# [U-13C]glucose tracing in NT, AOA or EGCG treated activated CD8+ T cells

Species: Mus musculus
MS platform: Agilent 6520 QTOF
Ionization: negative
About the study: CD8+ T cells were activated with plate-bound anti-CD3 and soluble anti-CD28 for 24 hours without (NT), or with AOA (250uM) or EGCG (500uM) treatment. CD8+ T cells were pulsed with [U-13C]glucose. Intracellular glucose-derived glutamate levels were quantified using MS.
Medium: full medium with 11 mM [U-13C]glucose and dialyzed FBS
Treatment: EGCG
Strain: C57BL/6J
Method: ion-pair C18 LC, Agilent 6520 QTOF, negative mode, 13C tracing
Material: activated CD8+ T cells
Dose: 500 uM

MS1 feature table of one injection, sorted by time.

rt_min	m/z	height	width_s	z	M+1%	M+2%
6.45	1321.894	1.8e3	1	-	-	-
6.45	1361.891	1.7e3	1	-	-	-
6.45	1129.287	1.6e3	2	-	-	-
6.45	1089.302	1.5e3	2	-	-	-
6.45	1289.231	1.3e3	2	-	-	-
6.45	1329.211	1.3e3	2	-	-	-
6.45	842.055	1.2e3	2	-	-	-
6.45	1105.629	4.0e3	2	1	22	-
6.45	954.688	3.9e3	2	-	-	-
6.45	1023.668	3.9e3	2	-	-	-
6.45	994.672	3.7e3	2	-	-	-
6.45	1274.577	3.6e3	2	-	-	-
6.45	1074.646	3.5e3	2	-	-	-
6.45	1027.331	3.4e3	2	-	-	-
6.45	291.064	3.4e3	2	-	-	-
6.45	1067.319	3.4e3	2	-	-	-
6.45	112.023	3.2e3	2	-	-	-
6.45	1114.633	3.1e3	2	-	-	-
6.45	1107.305	3.0e3	2	-	-	-
6.45	940.032	2.9e3	2	-	-	-
6.45	1143.627	2.7e3	2	-	-	-
6.45	1041.988	2.6e3	2	-	-	-
6.45	1227.265	2.6e3	1	-	-	-
6.45	1194.605	2.5e3	2	-	-	-
6.45	874.711	2.5e3	2	-	-	-
6.45	922.027	2.4e3	2	-	-	-
6.45	1234.592	2.4e3	1	-	-	-
6.45	1121.961	2.4e3	2	-	-	-
6.45	1203.608	2.4e3	1	-	-	-
6.45	652.800	2.3e3	2	-	-	-
6.45	436.869	2.1e3	2	-	-	-
6.45	1394.534	2.1e3	1	-	-	-
6.45	1354.546	2.0e3	1	-	-	-
6.45	1201.935	2.0e3	2	-	-	-
6.45	882.041	2.0e3	3	-	-	-
6.45	1241.917	2.0e3	2	-	-	-
6.45	1314.562	2.0e3	1	-	-	-
6.45	1307.237	1.8e3	1	-	-	-
6.45	867.388	1.8e3	2	-	-	-
6.45	316.910	1.8e3	2	-	-	-
6.45	952.695	1.7e3	1	-	-	-
6.45	1225.588	1.5e3	2	-	-	-
6.45	1334.557	1.5e3	2	-	-	-
6.45	1387.211	1.5e3	1	-	-	-
6.45	1219.941	1.4e3	1	-	-	-
6.45	1263.586	1.4e3	1	-	-	-
6.45	1252.595	1.4e3	1	-	-	-
6.45	932.706	1.4e3	1	-	-	-
6.45	1259.923	1.3e3	1	-	-	-
6.45	1427.196	1.2e3	1	-	-	-
6.45	1035.320	1.1e3	1	3	103	-
6.45	1434.522	1.1e3	2	-	-	-
6.45	1067.980	1.1e3	1	-	-	-
6.46	892.718	4.5e3	1	-	-	-
6.46	196.950	4.0e3	2	-	-	-
6.46	947.359	4.0e3	2	-	-	-
6.46	1017.972	3.9e3	2	1	24	-
6.46	907.373	3.7e3	2	-	-	-
6.46	987.344	3.7e3	2	-	-	-
6.46	1083.646	3.4e3	2	-	-	-
6.46	1012.677	3.2e3	1	-	-	-
6.46	1020.005	3.0e3	1	-	-	-
6.46	980.015	2.9e3	1	-	-	-
6.46	1147.288	2.6e3	1	-	-	-
6.46	1214.593	2.5e3	2	-	-	-
6.46	178.940	2.2e3	2	-	-	-
6.46	1099.975	2.2e3	1	-	-	-
6.46	1267.247	2.2e3	1	-	-	-
6.46	1059.989	2.1e3	1	-	-	-
6.46	1132.634	2.1e3	2	-	-	-
6.46	1187.277	2.1e3	1	-	-	-
6.46	832.737	2.0e3	2	-	-	-
6.46	556.827	1.9e3	2	-	-	-
6.46	772.761	1.9e3	2	-	-	-
6.46	114.027	1.8e3	2	-	-	-
6.46	1139.960	1.7e3	1	-	-	-
6.46	1179.949	1.5e3	1	-	-	-
6.46	972.692	1.4e3	1	-	-	-
6.46	712.772	1.4e3	1	-	-	-
6.46	1072.659	1.3e3	1	-	-	-
6.46	1323.565	1.2e3	1	-	-	-
6.46	1299.907	1.2e3	1	-	-	-
6.46	1401.861	1.2e3	2	-	-	-
6.46	296.082	4.0e3	2	-	-	-
6.47	196.037	2.0e3	1	-	-	-
6.47	179.055	1.5e3	1	-	-	-
6.47	222.048	2.7e3	1	-	-	-
6.47	378.146	2.2e3	1	-	-	-
6.47	898.677	1.6e3	2	-	-	-
6.48	882.667	2.3e3	3	-	-	-
6.48	789.714	1.8e3	2	-	-	-
6.48	980.644	1.7e3	2	-	-	-
6.48	1002.626	1.3e3	2	-	-	-
6.48	669.758	2.0e3	3	-	-	-
6.48	680.745	1.9e3	4	-	-	-
6.48	560.787	1.6e3	3	-	-	-
6.48	849.692	1.3e3	3	-	-	-
6.48	926.638	1.3e3	2	-	-	-
6.48	642.750	3.5e3	4	-	-	-
6.48	470.820	2.3e3	4	-	-	-
6.48	784.693	2.0e3	3	-	-	-
6.48	904.652	1.7e3	2	-	-	-
6.49	762.708	4.2e3	4	-	-	-
6.49	448.839	3.6e3	4	-	-	-
6.49	464.854	1.5e3	3	-	-	-
6.49	522.793	3.5e3	4	-	-	-
6.49	322.913	3.1e3	4	-	-	-
6.49	328.879	3.0e3	4	-	-	-
6.49	238.914	1.5e3	3	-	-	-
6.49	732.723	1.4e3	3	-	-	-
6.50	710.734	1.9e3	3	-	-	-
6.50	956.975	1.8e3	6	-	-	-
6.50	244.897	1.5e3	4	-	-	-
6.50	374.885	2.3e3	4	-	-	-
6.50	134.866	2.0e3	6	-	-	-
6.50	536.786	1.5e3	4	-	-	-
6.50	396.863	2.3e3	4	-	-	-
6.50	544.774	1.5e3	3	-	-	-
6.50	606.793	1.2e3	3	-	-	-
6.51	342.873	1.3e3	4	-	-	-
6.51	390.899	1.3e3	4	-	-	-
6.51	102.956	2.4e3	4	-	-	-
6.51	380.855	1.8e3	3	-	-	-
6.52	156.925	2.0e3	5	-	-	-
6.52	180.973	2.0e3	4	-	-	-
6.52	222.914	1.1e3	3	-	-	-
6.52	416.828	1.2e3	4	-	-	-
6.52	394.845	1.8e3	5	-	-	-
6.53	274.887	2.4e3	5	-	-	-
6.53	132.867	1.9e3	7	-	-	-
6.53	132.945	1.8e3	6	-	-	-
6.55	295.078	3.4e3	3	-	-	-
6.55	194.029	2.5e3	7	-	-	-
6.55	111.019	2.4e3	3	-	-	-
6.55	647.860	1.7e3	3	-	-	-
6.55	291.063	1.1e3	3	-	-	-
6.56	210.963	2.7e3	4	-	-	-
6.56	507.931	2.1e3	2	1	48	-
6.56	216.039	1.9e3	3	-	-	-
6.56	389.976	1.8e3	2	-	-	-
6.56	204.004	1.7e3	3	-	-	-
6.56	529.909	1.4e3	2	-	-	-
6.56	179.054	1.3e3	3	-	-	-
6.56	296.083	1.3e3	2	-	-	-
6.56	505.922	4.1e3	2	1	28	-
6.56	289.993	2.7e3	3	-	-	-
6.56	409.952	2.0e3	2	-	-	-
6.56	197.038	1.4e3	3	-	-	-
6.56	206.007	1.3e3	3	-	-	-
6.56	527.902	2.7e3	2	1	27	-
6.56	576.983	1.6e3	1	1	35	-
6.56	217.041	1.4e3	2	-	-	-
6.56	363.981	1.4e3	3	-	-	-
6.56	481.011	1.2e3	3	1	52	-
6.57	407.945	4.0e3	3	-	-	-
6.57	249.039	3.4e3	3	-	-	-
6.57	457.020	2.7e3	2	1	24	-
6.57	459.028	2.3e3	2	-	-	-
6.57	435.038	2.0e3	2	1	27	-
6.57	461.035	1.8e3	2	1	49	40
6.57	578.989	1.7e3	2	-	-	-
6.57	386.971	1.3e3	1	-	-	-
6.57	168.027	1.2e3	3	-	-	-
6.57	479.003	1.2e3	2	-	-	-
6.57	321.100	4.3e3	2	-	-	-
6.57	387.970	3.8e3	2	1	39	-
6.57	322.105	2.8e3	2	-	-	-
6.57	196.036	2.5e3	7	-	-	-
6.57	271.021	2.3e3	3	-	-	-
6.57	341.077	2.1e3	2	-	-	-
6.57	437.044	1.9e3	2	-	-	-
6.57	342.079	1.6e3	2	-	-	-
6.57	460.030	1.4e3	2	-	-	-
6.57	323.107	1.4e3	2	-	-	-
6.57	290.998	1.3e3	3	-	-	-
6.57	106.069	1.2e3	3	-	-	-
6.58	339.069	3.5e3	2	-	-	-
6.58	104.062	3.2e3	3	-	-	-
6.58	439.050	1.4e3	2	-	-	-
6.58	359.045	1.3e3	2	-	-	-
6.58	131.046	3.5e3	2	-	-	-
6.58	132.048	3.1e3	3	-	-	-
6.58	105.066	2.9e3	2	-	-	-
6.58	133.051	1.6e3	2	-	-	-
6.58	687.935	1.3e3	1	-	-	-
6.58	619.059	1.2e3	1	1	39	-
6.59	450.022	2.7e3	4	-	-	-
6.59	567.975	2.4e3	1	-	-	-
6.59	569.983	2.0e3	1	-	-	-
6.59	452.030	1.4e3	3	-	-	-
6.59	785.908	1.1e3	1	-	-	-
6.59	331.067	3.0e3	3	-	-	-
6.59	499.096	1.6e3	2	-	-	-
6.59	333.073	1.6e3	4	-	-	-
6.59	497.090	1.5e3	2	1	34	-
6.59	451.025	1.4e3	5	-	-	-
6.59	332.071	3.2e3	3	-	-	-
6.60	779.087	2.5e3	3	1	59	76
6.60	777.080	1.8e3	3	1	47	-
6.60	288.066	1.5e3	2	-	-	-
